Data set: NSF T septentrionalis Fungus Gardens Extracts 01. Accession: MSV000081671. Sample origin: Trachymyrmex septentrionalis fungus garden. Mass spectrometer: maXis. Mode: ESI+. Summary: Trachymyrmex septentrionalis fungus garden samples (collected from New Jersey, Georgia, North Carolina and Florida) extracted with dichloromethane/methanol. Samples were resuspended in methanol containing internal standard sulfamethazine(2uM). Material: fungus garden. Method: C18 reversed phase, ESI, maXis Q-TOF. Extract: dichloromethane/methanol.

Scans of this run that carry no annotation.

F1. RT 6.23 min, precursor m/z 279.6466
255.000,11
248.114,11
241.106,13
240.097,100
233.077,9
228.980,21
219.146,10
185.075,15
184.076,84
181.027,45

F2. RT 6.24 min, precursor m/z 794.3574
794.359,100
736.350,8
735.331,19
734.342,42
674.312,12
614.294,9
576.266,8
451.066,8
352.229,8
184.071,9

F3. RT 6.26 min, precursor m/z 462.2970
460.348,10
399.318,17
338.285,17
337.274,52
268.125,11
267.029,11
240.186,12
228.188,10
219.207,11
182.056,100

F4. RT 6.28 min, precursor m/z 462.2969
459.294,36
424.162,33
337.275,88
299.200,72
271.172,37
228.176,32
225.082,37
210.104,38
203.178,34
182.059,100

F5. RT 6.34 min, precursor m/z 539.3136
503.332,5
502.332,10
502.256,3
499.208,5
484.257,10
483.249,100
473.198,3
443.187,3
371.180,5
337.273,11

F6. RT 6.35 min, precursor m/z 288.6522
272.998,32
256.000,47
249.182,100
240.098,22
237.995,41
229.049,24
228.976,29
210.969,39
206.947,27
178.918,24

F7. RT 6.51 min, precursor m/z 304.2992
304.303,100
302.359,15
288.192,22
281.226,18
271.886,15
255.999,17
244.175,17
220.166,15
213.238,32
212.236,42

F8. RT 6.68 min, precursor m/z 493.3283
493.330,100
391.129,13
339.292,12
324.357,12
310.230,13
303.878,13
289.148,11
245.149,12
235.242,11
235.164,14

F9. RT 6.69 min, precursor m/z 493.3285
493.332,100
475.213,10
434.160,10
409.310,10
405.019,10
382.195,10
378.248,11
329.252,13
313.167,10
291.089,10

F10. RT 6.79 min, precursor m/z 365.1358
365.135,100
350.172,7
347.189,14
330.315,10
311.092,8
255.124,17
253.058,15
209.126,7
192.188,13
192.143,14

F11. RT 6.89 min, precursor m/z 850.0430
808.997,22
808.003,100
516.338,15
416.119,13
377.077,18
365.138,17
300.257,15
225.084,13
185.173,13
184.080,19

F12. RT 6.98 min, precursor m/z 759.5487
738.539,13
665.414,17
608.777,14
522.688,19
522.474,15
516.243,17
483.293,13
303.131,14
185.080,23
184.076,100

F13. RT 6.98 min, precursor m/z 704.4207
704.419,100
686.404,5
677.325,4
660.403,4
605.364,4
591.342,10
588.265,6
221.181,4
201.129,5
184.073,12

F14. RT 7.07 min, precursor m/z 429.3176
429.316,100
331.226,14
311.286,8
298.125,10
286.232,7
272.102,16
262.129,7
199.152,8
196.110,7
184.073,9

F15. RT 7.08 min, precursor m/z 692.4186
692.425,100
631.378,7
580.336,8
579.334,10
550.481,12
549.487,9
485.060,6
406.178,8
299.261,7
233.229,6

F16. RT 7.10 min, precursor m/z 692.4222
692.428,100
690.426,19
689.421,20
637.445,19
618.182,20
577.532,19
549.492,46
468.773,21
423.219,19
340.172,20

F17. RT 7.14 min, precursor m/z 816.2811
814.435,11
552.499,11
427.118,8
399.119,23
311.081,8
310.076,55
309.077,100
308.065,15
291.067,24
203.026,8

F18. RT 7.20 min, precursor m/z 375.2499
375.251,100
373.285,14
357.162,9
356.233,12
311.336,14
275.187,10
262.148,16
249.110,8
229.126,15
223.104,8

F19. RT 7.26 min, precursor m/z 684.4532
440.275,53
424.275,33
422.263,74
353.244,67
335.231,68
325.245,35
284.216,67
270.148,42
266.214,100
184.071,65

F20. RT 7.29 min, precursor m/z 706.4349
706.434,100
593.355,8
525.341,8
480.270,7
379.243,6
374.198,7
324.084,6
258.166,7
239.153,7
184.075,23

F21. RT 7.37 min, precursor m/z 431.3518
407.899,65
375.237,61
328.229,70
321.048,61
317.277,100
313.266,73
283.234,59
231.047,64
230.156,61
184.077,93

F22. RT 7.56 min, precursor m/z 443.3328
443.332,100
421.733,8
313.253,7
300.173,9
269.104,7
259.054,7
242.196,9
239.188,7
196.120,7
167.087,8

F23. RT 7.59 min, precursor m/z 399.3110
399.309,100
356.196,7
337.202,16
295.022,10
289.154,8
283.260,7
263.878,7
240.178,6
239.183,9
195.111,10

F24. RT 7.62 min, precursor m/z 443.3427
441.354,81
388.176,83
341.171,75
337.199,85
307.250,87
301.262,92
269.186,75
261.187,100
203.154,82
189.166,97

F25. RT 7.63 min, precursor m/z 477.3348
477.328,100
327.179,8
317.197,9
309.224,10
281.185,11
209.190,15
208.180,10
196.062,10
189.165,9
173.080,8

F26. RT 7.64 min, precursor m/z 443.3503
441.412,72
441.328,100
397.312,92
389.291,84
383.289,76
363.264,84
315.161,84
188.176,69
187.113,84
175.110,82

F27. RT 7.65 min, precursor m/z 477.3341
477.335,100
475.296,17
398.215,18
344.301,17
304.178,19
281.187,44
227.108,23
222.137,17
218.122,22
207.107,20

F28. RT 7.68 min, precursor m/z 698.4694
545.451,54
450.295,88
432.285,62
381.275,56
363.261,51
353.277,53
312.250,53
294.242,100
256.129,77
222.085,51

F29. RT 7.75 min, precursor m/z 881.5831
451.322,20
327.093,40
323.104,31
313.270,29
309.088,41
291.075,52
284.056,100
266.048,18
248.027,35
193.095,16

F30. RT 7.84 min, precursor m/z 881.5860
327.096,47
309.082,64
291.072,100
284.051,46
266.042,45
249.067,73
248.028,48
206.022,26
193.096,17
184.038,22
